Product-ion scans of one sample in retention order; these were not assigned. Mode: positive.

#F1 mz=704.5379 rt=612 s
187.1040 31.9%
190.1153 30.6%
193.1233 29.5%
196.9818 35.4%
217.1195 42.0%
223.0816 37.9%
235.1218 27.5%
246.0622 37.5%
248.1459 26.0%
263.1183 25.4%
273.1087 42.0%
280.1361 28.5%
283.2249 34.4%
286.1426 55.9%
304.1660 81.3%
322.1483 68.8%
323.0832 26.7%
350.1734 84.8%
351.0179 30.2%
381.1113 32.3%
381.3207 29.9%
411.3240 27.8%
462.2617 100.0%
463.2928 30.2%
480.2955 44.8%
546.3738 30.9%
547.3855 29.9%
551.2957 28.5%
575.4266 33.3%
591.3774 37.9%
591.4512 28.5%
592.3918 27.1%
619.3793 26.4%
641.0250 29.5%
701.4971 36.1%
701.5819 36.8%

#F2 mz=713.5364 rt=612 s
135.1150 9.6%
136.1167 8.7%
157.0930 7.8%
173.0938 11.7%
173.1333 8.1%
189.1525 10.0%
197.1312 11.2%
216.1022 7.7%
221.1166 10.9%
221.1484 8.4%
232.1200 7.6%
245.2404 7.4%
257.2149 8.5%
280.2676 7.2%
299.2903 8.5%
313.1146 6.8%
325.2597 7.3%
331.1803 7.9%
335.2187 8.4%
374.2959 7.0%
390.0938 7.9%
400.2763 8.7%
433.2488 12.4%
433.3048 100.0%
434.3137 33.5%
483.3307 12.6%
552.3473 8.0%
553.2685 7.6%
655.1107 7.9%
656.4213 8.6%
674.5118 10.6%
679.5464 9.7%
695.5779 8.0%
704.5058 7.4%
711.5057 8.0%
711.5474 8.6%

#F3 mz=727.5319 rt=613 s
99.0845 37.2%
163.1338 60.5%
197.1831 33.2%
202.1176 36.3%
223.1388 38.1%
225.0707 31.8%
237.2203 38.6%
266.1410 30.5%
278.2319 35.4%
297.1126 34.1%
301.2244 36.3%
307.2365 61.9%
308.2139 33.2%
311.1708 31.4%
319.2182 90.6%
320.3521 38.6%
321.1937 29.6%
333.2063 91.0%
335.1688 38.1%
344.2151 47.5%
377.2063 39.0%
377.3226 49.3%
399.3490 31.4%
431.2919 100.0%
432.2984 94.6%
433.3135 77.6%
435.3958 37.2%
534.5568 35.4%
584.9919 38.6%
605.3994 41.7%
643.4106 41.2%
672.0405 37.7%
695.5491 75.3%
724.5319 43.9%
725.5352 58.3%
725.6611 30.9%

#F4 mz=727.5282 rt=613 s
97.0632 11.3%
133.0641 10.6%
136.0832 15.1%
161.1307 13.6%
181.0476 17.5%
209.1309 10.0%
225.0399 10.0%
237.2015 11.5%
237.2202 10.3%
240.1873 12.8%
243.1735 10.1%
253.0738 13.4%
255.1464 13.6%
279.2414 12.2%
283.0447 12.7%
294.1790 10.9%
319.2207 19.5%
320.2909 12.2%
321.2302 16.5%
327.0309 14.2%
377.3213 14.5%
387.1131 15.0%
431.2906 29.6%
432.2870 18.0%
433.3026 23.1%
434.3101 9.8%
473.4570 11.8%
557.5115 10.6%
600.3868 9.8%
610.5028 10.3%
724.5260 9.8%
725.3150 9.8%
725.5006 17.5%
725.5750 15.6%
725.6110 14.8%
727.5230 100.0%

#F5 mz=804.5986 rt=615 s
109.1017 63.1%
123.0796 68.4%
160.9754 55.0%
185.0044 73.8%
197.0405 63.8%
209.0487 44.3%
217.0584 44.3%
245.2266 46.3%
280.9547 40.9%
293.0986 39.6%
297.1215 56.4%
333.2300 65.1%
363.2509 56.4%
379.2269 49.0%
423.1199 45.6%
430.3706 50.3%
462.3099 47.0%
497.2170 65.8%
518.4105 48.3%
520.3835 40.3%
531.4448 61.7%
534.4843 50.3%
556.1860 39.6%
562.2914 53.7%
567.2967 46.3%
631.5025 50.3%
670.5147 49.7%
692.4765 57.7%
732.5900 45.0%
734.6248 61.7%
749.1546 76.5%
759.3492 38.9%
801.5049 75.8%
801.5981 41.6%
802.6729 52.3%
802.8828 100.0%

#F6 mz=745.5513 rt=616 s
96.0818 9.1%
97.1047 11.7%
147.0467 15.2%
161.0513 10.2%
179.1148 8.3%
181.0266 9.6%
213.1721 9.0%
251.0713 8.7%
255.1315 9.0%
264.2395 11.5%
317.2121 9.6%
335.2190 14.5%
336.1685 8.4%
347.1446 9.9%
426.3191 9.2%
433.2307 8.3%
433.3068 100.0%
434.3203 17.5%
492.3147 14.4%
505.3281 17.2%
533.3323 14.5%
547.4794 8.9%
561.3806 8.7%
573.5292 8.4%
592.3988 8.9%
592.5166 12.9%
657.4535 19.0%
658.4578 16.3%
678.5466 9.1%
728.5370 9.2%
741.5039 9.7%
741.5928 9.0%
742.5029 9.0%
743.5645 21.1%
743.6231 15.2%
745.5527 32.5%

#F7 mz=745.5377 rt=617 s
123.9997 15.3%
164.9215 9.7%
184.0519 9.0%
247.1311 11.5%
311.2565 11.3%
313.2673 10.6%
335.2214 27.3%
338.2860 10.8%
369.2005 12.1%
408.2300 10.3%
408.3093 13.5%
409.2308 9.3%
413.1801 11.2%
433.3043 100.0%
434.2963 11.1%
435.3135 20.9%
437.3584 9.7%
453.3014 11.7%
491.3850 11.2%
492.3081 20.6%
508.3346 11.3%
606.4321 10.7%
616.4395 9.8%
617.4430 16.8%
629.4578 9.3%
640.4836 11.2%
657.2136 9.8%
685.5070 9.3%
741.5145 9.2%
742.4796 11.1%
742.5201 20.1%
742.5833 18.3%
743.0148 9.8%
743.5505 10.1%
743.6048 9.2%
745.5391 25.1%

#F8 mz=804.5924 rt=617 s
105.0675 11.9%
108.0381 16.9%
165.0935 11.4%
237.0519 9.8%
299.0268 7.7%
299.1974 8.0%
322.1779 15.7%
347.2047 11.1%
349.1552 11.9%
367.2098 9.4%
379.2160 10.1%
398.1421 11.5%
423.2865 9.1%
477.3452 8.1%
499.3342 10.3%
526.2542 10.0%
547.3508 8.6%
551.2718 8.9%
577.3983 7.6%
582.3481 9.4%
596.4479 8.6%
606.4896 7.6%
619.3854 8.7%
667.2753 8.4%
690.6149 11.2%
693.4549 7.7%
732.6525 10.8%
734.6664 15.0%
735.5850 9.7%
762.1138 9.4%
768.5302 9.3%
769.5635 13.6%
801.6072 8.1%
802.0626 8.1%
802.5783 8.3%
804.5948 100.0%

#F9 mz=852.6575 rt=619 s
117.9639 62.7%
215.7618 64.7%
233.1162 84.3%
239.0953 53.9%
249.1238 50.0%
269.1572 54.9%
280.0298 62.7%
337.1743 53.9%
344.0493 53.9%
349.2420 77.4%
359.0385 57.8%
373.1015 57.8%
382.9877 65.7%
402.2234 100.0%
414.1393 53.9%
474.2043 63.7%
478.2081 79.4%
495.2357 70.6%
500.2877 52.0%
502.5350 47.0%
524.3477 54.9%
579.5587 48.0%
599.4621 84.3%
608.5519 43.1%
686.4357 48.0%
687.5671 41.2%
713.5064 64.7%
736.2144 44.1%
751.6384 49.0%
787.6110 65.7%
789.9598 95.1%
791.4658 63.7%
848.5970 48.0%
848.9838 45.1%
850.0871 70.6%
851.0930 63.7%

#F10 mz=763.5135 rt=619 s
101.0704 100.0%
101.1118 19.2%
164.0111 9.3%
179.1456 10.4%
195.0378 10.5%
352.6707 8.7%
356.1893 9.0%
465.2479 8.2%
477.3665 8.4%
486.0303 6.4%
492.4148 8.4%
495.2493 5.9%
507.3117 7.4%
509.3722 6.2%
535.4629 5.3%
547.3690 6.8%
552.2122 7.4%
563.3542 8.8%
563.4861 10.0%
607.3876 8.3%
610.4625 5.9%
623.3659 7.9%
637.5212 8.1%
650.4230 10.0%
651.9861 7.9%
664.3250 17.8%
664.4689 7.3%
665.3176 8.7%
702.5721 5.7%
705.3102 7.2%
718.9392 6.2%
729.5591 7.8%
754.9890 6.8%
759.5720 6.8%
761.5624 8.9%
763.5173 7.7%

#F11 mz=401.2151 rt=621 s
117.9726 22.2%
126.9667 14.0%
128.9838 17.5%
131.9680 17.1%
135.9695 13.4%
147.1118 39.1%
189.1578 10.2%
239.9576 11.4%
246.0913 41.8%
248.0688 10.8%
248.8982 10.8%
252.0590 17.3%
260.0688 18.5%
264.1041 11.4%
268.9617 14.0%
269.9544 23.4%
272.1225 12.0%
273.0815 13.4%
279.0832 19.6%
293.9857 24.8%
311.0364 12.6%
327.8943 18.7%
328.0254 11.4%
329.0427 17.5%
331.0220 11.0%
345.6515 13.4%
346.1716 12.6%
350.9953 17.7%
352.6784 100.0%
353.1756 89.2%
353.6752 57.2%
354.1829 39.7%
354.6801 40.9%
383.3607 18.3%
394.0226 10.8%
396.9693 11.4%

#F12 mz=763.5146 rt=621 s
98.0937 12.6%
101.0708 100.0%
101.0976 7.4%
142.9108 7.4%
203.0237 6.8%
235.1333 5.0%
282.9764 3.5%
295.0036 6.4%
304.0032 3.1%
319.2221 5.3%
336.1849 8.1%
453.3337 4.0%
457.2296 5.7%
476.1708 6.8%
496.2449 6.3%
551.3153 8.8%
551.3525 6.1%
552.3314 4.4%
588.2576 6.0%
591.5063 8.5%
592.2369 4.9%
597.4377 3.5%
608.4155 8.9%
649.3022 3.9%
663.4347 6.1%
664.2729 10.4%
664.3198 24.3%
664.4445 6.3%
679.9571 6.9%
716.5714 3.4%
718.3779 6.2%
720.3738 4.6%
722.3676 5.6%
727.4913 4.5%
743.5829 7.6%
761.6364 6.1%

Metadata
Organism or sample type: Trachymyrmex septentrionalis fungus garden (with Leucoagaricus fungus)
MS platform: maXis
Method: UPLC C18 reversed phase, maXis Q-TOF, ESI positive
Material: fungus garden
Extract: dichloromethane-methanol 2:1
Latitude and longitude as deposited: 34.58 N, 78.45 W
Setting: North Carolina (colony collection site)
Health: healthy
Data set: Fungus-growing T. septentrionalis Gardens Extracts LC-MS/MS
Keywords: Trachymyrmex septentrionalis
Accession: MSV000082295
